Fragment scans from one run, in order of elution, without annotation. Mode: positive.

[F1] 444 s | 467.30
Peak         m/z          int
--------------------------------------
1            167.34       51
2            168.71       88
3            183.05       48
4            184.05       74
5            187.03       75
6            196.13       72
7            202.41       78
8            212.16       96
9            227.75       87
10           266.02       70
11           281.74       77
12           299.03       64
13           304.27       68
14           315.79       93
15           317.63       51
16           340.20       77
17           350.35       64
18           361.36       72
19           363.19       59
20           381.02       67
21           381.27       52
22           385.18       55
23           394.79       70
24           415.09       100
25           438.20       72
26           441.15       62
27           442.17       62
28           443.18       68
29           444.87       67
30           447.20       45
31           456.83       54
32           461.96       49
33           465.42       52
34           467.21       65
35           467.34       99
36           467.46       64

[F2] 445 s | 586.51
Peak         m/z          int
--------------------------------------
1            182.90       42
2            198.97       42
3            201.09       54
4            214.41       54
5            241.82       49
6            266.86       51
7            278.25       53
8            304.27       100
9            305.17       55
10           311.64       59
11           313.11       54
12           324.35       56
13           334.39       47
14           337.18       57
15           357.23       41
16           364.21       47
17           366.21       45
18           375.23       64
19           378.98       41
20           382.51       83
21           442.57       60
22           453.19       55
23           473.91       52
24           483.97       56
25           486.29       60
26           494.69       56
27           495.42       44
28           524.98       59
29           541.07       61
30           542.23       52
31           542.55       53
32           545.84       52
33           569.10       67
34           584.49       83
35           586.39       44
36           586.46       43

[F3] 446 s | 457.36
Peak         m/z          int
--------------------------------------
1            116.32       19
2            118.49       31
3            149.97       21
4            166.74       12
5            172.24       19
6            202.91       39
7            237.95       26
8            245.76       16
9            256.93       18
10           304.26       29
11           353.32       31
12           356.83       24
13           359.35       19
14           373.14       22
15           377.87       24
16           380.26       14
17           383.33       15
18           397.25       24
19           404.27       23
20           405.06       11
21           408.88       13
22           409.30       13
23           413.73       23
24           418.22       22
25           419.26       24
26           419.80       18
27           438.98       13
28           441.65       12
29           443.26       18
30           451.44       22
31           454.37       30
32           455.34       24
33           457.23       25
34           457.32       27
35           457.36       100
36           457.46       18

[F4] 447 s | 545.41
Peak         m/z          int
--------------------------------------
1            152.14       38
2            162.83       44
3            186.39       52
4            197.02       48
5            266.12       41
6            283.27       48
7            285.28       36
8            313.21       41
9            317.11       57
10           320.23       38
11           338.97       42
12           343.23       42
13           391.88       47
14           394.69       58
15           396.63       39
16           405.17       44
17           410.30       41
18           415.18       37
19           433.80       49
20           436.99       37
21           437.47       37
22           458.90       36
23           459.73       52
24           474.30       44
25           484.67       36
26           485.25       43
27           486.80       40
28           504.75       56
29           512.16       39
30           512.77       41
31           526.80       37
32           530.33       39
33           540.88       42
34           543.55       39
35           545.02       49
36           545.41       100

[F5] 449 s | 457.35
Peak         m/z          int
--------------------------------------
1            120.35       27
2            154.45       21
3            159.00       23
4            166.82       21
5            174.74       19
6            208.61       32
7            210.03       18
8            213.14       21
9            231.54       27
10           234.11       21
11           250.62       18
12           254.63       22
13           256.06       19
14           266.95       24
15           286.30       18
16           301.14       21
17           305.81       23
18           313.21       24
19           319.23       21
20           324.35       26
21           333.28       24
22           337.89       18
23           352.29       24
24           357.16       18
25           372.26       29
26           394.33       30
27           400.22       18
28           406.50       22
29           413.21       21
30           419.23       21
31           431.25       20
32           439.29       20
33           455.33       20
34           457.27       31
35           457.36       100
36           457.43       19

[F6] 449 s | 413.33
Peak         m/z          int
--------------------------------------
1            91.76        29
2            175.15       44
3            181.03       29
4            198.96       29
5            210.33       29
6            214.36       36
7            218.39       29
8            218.82       37
9            225.29       41
10           256.35       40
11           285.16       43
12           290.99       36
13           306.29       36
14           309.92       29
15           312.76       50
16           320.26       41
17           331.24       31
18           341.25       31
19           346.80       35
20           348.34       42
21           348.89       32
22           350.34       29
23           354.24       30
24           359.22       33
25           372.25       36
26           376.32       33
27           383.72       28
28           385.47       36
29           410.28       34
30           410.38       36
31           411.22       29
32           411.39       35
33           413.16       41
34           413.27       55
35           413.33       100
36           413.39       30

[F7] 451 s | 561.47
Peak         m/z          int
--------------------------------------
1            128.92       66
2            129.14       41
3            173.08       42
4            211.28       46
5            221.14       50
6            231.81       45
7            255.56       38
8            298.51       37
9            331.13       41
10           337.22       42
11           363.63       53
12           381.11       56
13           383.33       51
14           419.32       47
15           451.93       47
16           471.09       48
17           476.79       44
18           478.09       52
19           478.16       54
20           483.07       37
21           485.30       39
22           494.74       46
23           496.16       43
24           496.33       37
25           512.12       38
26           514.43       62
27           518.67       46
28           518.73       48
29           521.85       50
30           541.30       55
31           559.16       61
32           559.42       100
33           559.52       48
34           559.91       55
35           561.14       41
36           561.43       76

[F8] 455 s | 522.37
Peak         m/z          int
--------------------------------------
1            104.11       32
2            117.84       26
3            138.06       22
4            152.81       33
5            184.08       21
6            221.12       21
7            221.61       26
8            235.85       34
9            239.09       27
10           245.86       23
11           266.17       24
12           267.13       23
13           282.06       19
14           309.06       21
15           319.03       24
16           358.76       23
17           362.67       24
18           403.49       21
19           415.37       19
20           424.98       21
21           432.87       33
22           459.76       22
23           466.82       26
24           468.61       20
25           476.23       20
26           480.20       20
27           482.31       27
28           485.57       20
29           505.44       20
30           506.67       21
31           510.03       28
32           512.20       31
33           519.35       24
34           519.40       21
35           520.13       23
36           522.37       100

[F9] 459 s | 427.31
Peak         m/z          int
--------------------------------------
1            104.77       26
2            172.26       24
3            189.01       21
4            201.04       35
5            232.55       22
6            237.15       27
7            249.66       31
8            253.01       35
9            258.32       34
10           273.01       25
11           300.99       30
12           311.29       32
13           311.32       23
14           311.36       31
15           311.45       20
16           338.32       22
17           338.35       27
18           340.80       19
19           341.21       26
20           348.32       21
21           357.25       33
22           357.80       22
23           383.92       24
24           384.35       32
25           385.87       27
26           386.42       31
27           392.95       30
28           404.20       21
29           408.38       22
30           411.85       23
31           425.20       25
32           425.46       26
33           427.22       19
34           427.25       20
35           427.30       81
36           427.34       100

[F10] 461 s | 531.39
Peak         m/z          int
--------------------------------------
1            89.37        38
2            99.53        41
3            114.00       27
4            125.85       36
5            159.26       32
6            177.68       61
7            189.05       47
8            196.26       25
9            246.00       36
10           287.75       36
11           324.99       24
12           332.12       48
13           365.25       32
14           369.26       37
15           418.81       35
16           432.15       27
17           445.12       33
18           452.71       30
19           453.95       29
20           462.28       33
21           462.41       33
22           465.17       43
23           466.84       39
24           469.72       31
25           486.15       27
26           486.22       39
27           487.28       31
28           488.28       24
29           491.30       27
30           508.14       29
31           520.60       30
32           528.30       31
33           529.37       60
34           531.10       34
35           531.32       39
36           531.39       100

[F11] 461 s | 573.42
Peak         m/z          int
--------------------------------------
1            78.56        25
2            115.08       20
3            121.10       20
4            134.30       32
5            137.10       7
6            140.99       25
7            144.82       24
8            166.98       23
9            233.09       36
10           237.71       25
11           312.94       26
12           319.11       21
13           329.16       28
14           332.23       24
15           341.18       24
16           380.94       12
17           396.66       8
18           414.09       21
19           453.98       32
20           457.26       30
21           466.28       21
22           491.17       18
23           493.70       21
24           519.00       32
25           527.21       24
26           539.83       8
27           541.00       17
28           570.34       31
29           570.38       24
30           571.38       28
31           571.42       22
32           571.52       15
33           573.29       19
34           573.38       100
35           573.41       57
36           573.56       17

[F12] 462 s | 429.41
Peak         m/z          int
--------------------------------------
1            109.51       47
2            115.19       69
3            120.88       59
4            133.09       35
5            162.91       45
6            162.98       52
7            180.55       38
8            204.12       32
9            246.86       44
10           255.07       49
11           257.22       49
12           300.02       46
13           303.19       16
14           309.43       26
15           328.91       23
16           333.28       36
17           333.31       51
18           336.23       28
19           338.35       55
20           366.30       46
21           378.36       21
22           385.36       35
23           391.35       41
24           398.75       48
25           410.34       50
26           412.69       6
27           420.80       23
28           423.55       28
29           426.06       46
30           426.78       30
31           427.26       44
32           427.32       100
33           429.33       57
34           429.40       21

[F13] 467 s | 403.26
Peak         m/z          int
--------------------------------------
1            78.47        74
2            104.17       82
3            119.09       70
4            120.95       63
5            127.46       67
6            130.70       80
7            131.96       67
8            137.45       76
9            138.98       59
10           144.98       75
11           146.71       100
12           157.49       75
13           176.47       59
14           190.81       65
15           202.39       94
16           259.14       57
17           265.63       82
18           266.10       68
19           272.87       63
20           283.26       57
21           292.15       57
22           304.93       74
23           313.17       59
24           318.11       58
25           322.31       86
26           333.76       53
27           337.57       66
28           337.89       68
29           340.36       57
30           355.22       61
31           357.29       58
32           360.33       63
33           361.35       74
34           384.69       58
35           395.05       57
36           403.15       62

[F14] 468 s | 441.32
Peak         m/z          int
--------------------------------------
1            142.89       25
2            147.10       36
3            150.65       37
4            194.13       32
5            194.21       23
6            221.52       21
7            228.20       25
8            249.98       36
9            259.32       26
10           281.11       27
11           291.20       30
12           292.75       21
13           298.96       22
14           309.91       21
15           312.96       22
16           333.17       27
17           348.90       24
18           350.35       28
19           352.26       30
20           353.69       28
21           355.97       30
22           356.75       33
23           364.19       22
24           365.21       25
25           385.23       32
26           387.29       35
27           397.14       29
28           397.22       27
29           401.28       25
30           415.28       25
31           439.38       23
32           439.46       25
33           441.23       43
34           441.32       100
35           441.37       23
36           441.53       22

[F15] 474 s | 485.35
Peak         m/z          int
--------------------------------------
1            97.27        25
2            99.90        29
3            123.12       19
4            127.15       23
5            211.07       21
6            214.16       27
7            239.03       20
8            263.37       19
9            265.98       17
10           298.98       20
11           302.66       24
12           312.92       21
13           319.43       18
14           323.23       23
15           338.35       22
16           342.24       20
17           365.12       21
18           381.30       30
19           385.23       19
20           407.47       24
21           410.11       17
22           410.40       23
23           415.75       20
24           422.27       25
25           423.31       18
26           424.75       22
27           432.36       17
28           447.92       19
29           476.26       31
30           479.40       18
31           481.36       16
32           483.05       16
33           483.25       29
34           483.37       16
35           483.44       19
36           485.36       100

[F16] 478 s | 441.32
Peak         m/z          int
--------------------------------------
1            85.13        16
2            110.53       20
3            140.07       15
4            143.94       19
5            149.69       15
6            172.11       15
7            229.21       20
8            233.80       19
9            233.88       18
10           250.90       15
11           253.07       15
12           258.25       22
13           287.27       15
14           303.21       18
15           329.32       15
16           338.35       17
17           346.59       20
18           348.34       15
19           350.35       18
20           351.21       16
21           351.35       15
22           367.20       18
23           378.95       18
24           381.30       25
25           383.50       17
26           387.13       19
27           388.22       15
28           395.38       23
29           397.28       16
30           401.23       17
31           409.05       16
32           421.26       16
33           423.07       19
34           438.51       20
35           439.52       16
36           441.33       100

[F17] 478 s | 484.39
Peak         m/z          int
--------------------------------------
1            95.61        66
2            154.00       81
3            164.39       96
4            201.16       57
5            234.06       63
6            234.19       94
7            260.96       59
8            303.82       100
9            313.17       53
10           319.80       54
11           321.03       99
12           323.23       51
13           334.17       49
14           341.31       46
15           362.29       66
16           381.75       65
17           385.24       84
18           395.26       51
19           422.19       56
20           426.83       82
21           441.19       72
22           441.24       63
23           442.29       60
24           443.29       49
25           446.10       97
26           447.70       54
27           450.81       76
28           463.51       68
29           464.82       72
30           465.81       62
31           467.81       71
32           479.34       72
33           480.59       56
34           481.26       93
35           482.26       74
36           482.76       46

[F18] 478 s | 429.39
Peak         m/z          int
--------------------------------------
1            97.63        47
2            109.10       45
3            150.06       38
4            163.99       33
5            169.03       38
6            189.13       40
7            190.03       43
8            201.41       34
9            220.88       39
10           247.77       32
11           262.85       35
12           263.87       57
13           265.16       31
14           269.71       31
15           274.41       47
16           281.97       30
17           303.17       37
18           303.19       29
19           338.34       41
20           339.33       35
21           339.71       42
22           342.95       38
23           354.21       51
24           354.34       30
25           373.35       36
26           385.24       36
27           386.24       85
28           387.28       45
29           388.81       34
30           403.16       44
31           411.34       30
32           427.24       34
33           427.30       42
34           427.35       69
35           429.24       40
36           429.32       100

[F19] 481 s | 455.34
Peak         m/z          int
--------------------------------------
1            140.36       13
2            141.29       12
3            179.11       19
4            193.65       13
5            193.79       10
6            204.32       15
7            208.87       14
8            224.44       10
9            233.07       15
10           240.88       17
11           257.15       11
12           284.17       18
13           285.29       11
14           285.82       20
15           304.19       15
16           312.82       15
17           341.78       10
18           349.37       14
19           359.31       16
20           363.37       14
21           386.24       16
22           390.23       11
23           400.94       15
24           403.10       16
25           411.15       15
26           413.20       15
27           413.28       16
28           414.30       13
29           419.68       11
30           424.21       13
31           452.41       12
32           452.87       16
33           453.18       12
34           453.22       17
35           455.24       13
36           455.33       100

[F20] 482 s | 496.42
Peak         m/z          int
--------------------------------------
1            85.53        73
2            102.19       86
3            115.21       65
4            140.49       83
5            151.78       67
6            168.10       88
7            184.02       85
8            190.90       73
9            192.62       82
10           213.99       59
11           214.97       86
12           236.90       58
13           247.09       73
14           250.17       59
15           282.95       70
16           298.35       80
17           327.04       67
18           334.77       77
19           363.31       71
20           373.57       64
21           399.25       68
22           399.81       68
23           447.83       65
24           451.38       70
25           451.96       100
26           455.25       61
27           458.24       74
28           459.81       71
29           481.83       77
30           493.27       68
31           494.41       83
32           494.44       62
33           494.48       76
34           494.56       65
35           496.34       98
36           496.42       76

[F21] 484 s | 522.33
Peak         m/z          int
--------------------------------------
1            85.40        42
2            106.29       43
3            146.97       40
4            147.10       35
5            163.15       33
6            186.21       31
7            202.45       31
8            245.16       31
9            246.69       49
10           309.77       38
11           314.33       36
12           325.78       33
13           337.33       30
14           339.39       40
15           349.85       34
16           353.26       40
17           364.32       33
18           381.33       43
19           385.24       37
20           435.54       36
21           439.14       45
22           441.14       33
23           442.11       32
24           461.44       32
25           474.31       45
26           479.11       35
27           482.15       40
28           483.17       30
29           496.69       30
30           498.85       33
31           500.25       31
32           504.49       30
33           516.13       32
34           522.22       33
35           522.36       100
36           522.62       35

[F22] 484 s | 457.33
Peak         m/z          int
--------------------------------------
1            106.96       18
2            111.07       29
3            115.04       27
4            126.89       24
5            129.41       29
6            145.82       21
7            166.10       22
8            171.45       19
9            184.90       26
10           204.10       20
11           218.59       29
12           219.07       23
13           224.97       21
14           269.05       22
15           307.86       20
16           339.09       19
17           343.20       20
18           358.32       21
19           369.79       19
20           379.90       22
21           388.17       20
22           399.02       19
23           412.69       24
24           413.01       19
25           415.28       21
26           418.24       24
27           454.82       25
28           454.88       22
29           455.15       23
30           455.25       19
31           455.28       30
32           455.34       100
33           457.16       22
34           457.28       19
35           457.34       40
36           457.36       33

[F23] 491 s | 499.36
Peak         m/z          int
--------------------------------------
1            115.97       19
2            147.57       24
3            156.14       21
4            167.11       28
5            217.04       17
6            221.15       23
7            233.10       14
8            241.21       25
9            241.27       5
10           258.52       16
11           265.79       23
12           284.82       14
13           287.79       17
14           289.61       29
15           292.84       16
16           311.17       5
17           318.87       17
18           320.97       20
19           344.76       15
20           403.08       17
21           411.37       24
22           414.06       19
23           443.80       14
24           461.39       17
25           471.27       18
26           496.59       17
27           496.82       17
28           497.38       22
29           497.86       21
30           499.37       100

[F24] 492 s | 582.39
Peak         m/z          int
--------------------------------------
1            92.58        42
2            162.73       50
3            165.13       49
4            173.64       51
5            175.15       72
6            184.89       66
7            203.07       46
8            220.50       58
9            232.33       41
10           247.17       71
11           277.89       37
12           283.83       67
13           292.17       58
14           301.19       58
15           341.73       42
16           413.29       49
17           414.30       63
18           418.38       80
19           426.24       70
20           451.46       51
21           454.29       55
22           487.15       71
23           492.52       67
24           520.09       45
25           526.65       66
26           562.96       58
27           567.55       59
28           569.35       50
29           577.01       59
30           579.32       100
31           579.54       61
32           580.28       42
33           580.40       51
34           580.52       67
35           582.30       49
36           582.46       39

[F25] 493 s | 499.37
Peak         m/z          int
--------------------------------------
1            102.07       11
2            108.97       14
3            109.00       11
4            160.01       16
5            189.84       14
6            269.37       12
7            291.22       12
8            299.40       13
9            308.34       12
10           316.42       16
11           319.23       11
12           332.30       11
13           333.19       20
14           349.91       12
15           373.23       12
16           383.17       14
17           391.31       12
18           393.81       13
19           415.10       15
20           429.27       11
21           429.97       12
22           432.85       11
23           439.41       15
24           458.28       17
25           464.20       15
26           475.41       14
27           476.44       11
28           479.32       11
29           479.53       11
30           488.87       14
31           491.08       11
32           497.33       13
33           497.34       15
34           497.38       12
35           499.31       14
36           499.37       100

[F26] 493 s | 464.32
Peak         m/z          int
--------------------------------------
1            86.35        57
2            114.99       53
3            120.35       31
4            121.01       31
5            130.59       32
6            146.29       36
7            171.00       44
8            173.01       37
9            184.89       34
10           189.91       41
11           195.00       49
12           199.12       46
13           210.11       40
14           212.25       34
15           225.13       40
16           228.14       45
17           243.07       52
18           286.90       32
19           298.89       41
20           317.22       37
21           319.23       41
22           321.81       38
23           354.24       39
24           372.31       33
25           372.62       41
26           379.96       39
27           414.70       37
28           417.31       33
29           423.26       36
30           447.03       32
31           455.33       62
32           460.17       78
33           461.35       43
34           461.41       33
35           462.43       41
36           464.34       100

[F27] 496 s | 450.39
Peak         m/z          int
--------------------------------------
1            140.16       41
2            162.87       29
3            163.15       26
4            173.08       28
5            232.42       13
6            241.04       22
7            253.03       31
8            260.99       38
9            261.82       37
10           336.85       38
11           350.28       29
12           350.54       34
13           357.25       30
14           359.25       31
15           366.29       32
16           366.81       36
17           369.20       28
18           405.88       14
19           406.39       18
20           407.18       26
21           407.34       31
22           413.27       100
23           418.25       39
24           418.45       28
25           428.12       38
26           429.19       26
27           433.36       41
28           434.24       12
29           436.28       31
30           436.42       29
31           441.61       23
32           447.42       28
33           448.19       18
34           448.33       28
35           450.33       88
36           450.41       17

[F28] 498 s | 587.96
Peak         m/z          int
--------------------------------------
1            82.35        28
2            131.08       30
3            157.32       20
4            167.19       27
5            220.81       30
6            249.19       26
7            249.92       19
8            250.18       37
9            252.13       34
10           253.21       19
11           255.20       25
12           296.16       22
13           298.67       25
14           319.23       31
15           321.27       32
16           325.16       20
17           333.18       21
18           355.28       23
19           360.33       49
20           364.67       35
21           395.31       19
22           398.29       21
23           410.60       22
24           413.28       34
25           452.83       19
26           512.38       31
27           539.40       24
28           543.97       19
29           576.71       29
30           584.45       19
31           584.53       19
32           585.04       25
33           585.26       21
34           585.35       21
35           585.45       75
36           586.46       100

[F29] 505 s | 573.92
Peak         m/z          int
--------------------------------------
1            133.09       38
2            144.08       60
3            183.13       49
4            189.99       61
5            204.35       83
6            219.19       43
7            229.01       51
8            250.11       50
9            263.24       43
10           293.91       58
11           329.15       36
12           361.32       51
13           365.15       49
14           376.30       44
15           388.06       49
16           401.94       40
17           403.10       41
18           406.35       36
19           442.40       35
20           445.25       48
21           476.21       62
22           508.85       54
23           515.13       46
24           530.99       42
25           535.14       35
26           565.40       35
27           571.95       48
28           572.35       37
29           573.90       100

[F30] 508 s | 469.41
Peak         m/z          int
--------------------------------------
1            102.93       73
2            171.03       79
3            189.02       73
4            227.17       54
5            228.77       70
6            230.93       99
7            239.09       100
8            260.05       58
9            260.15       63
10           284.81       73
11           310.98       68
12           333.32       83
13           333.40       52
14           339.15       55
15           359.31       56
16           360.34       65
17           369.82       82
18           373.16       86
19           393.48       66
20           394.26       54
21           400.87       66
22           409.28       68
23           413.27       73
24           415.32       55
25           422.44       58
26           423.46       68
27           429.85       85
28           443.84       68
29           451.42       59
30           452.36       80
31           454.45       80
32           466.48       61
33           467.38       80
34           469.21       56
35           469.35       92
36           469.39       54

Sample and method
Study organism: Homo sapiens
Acquired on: maXis
Data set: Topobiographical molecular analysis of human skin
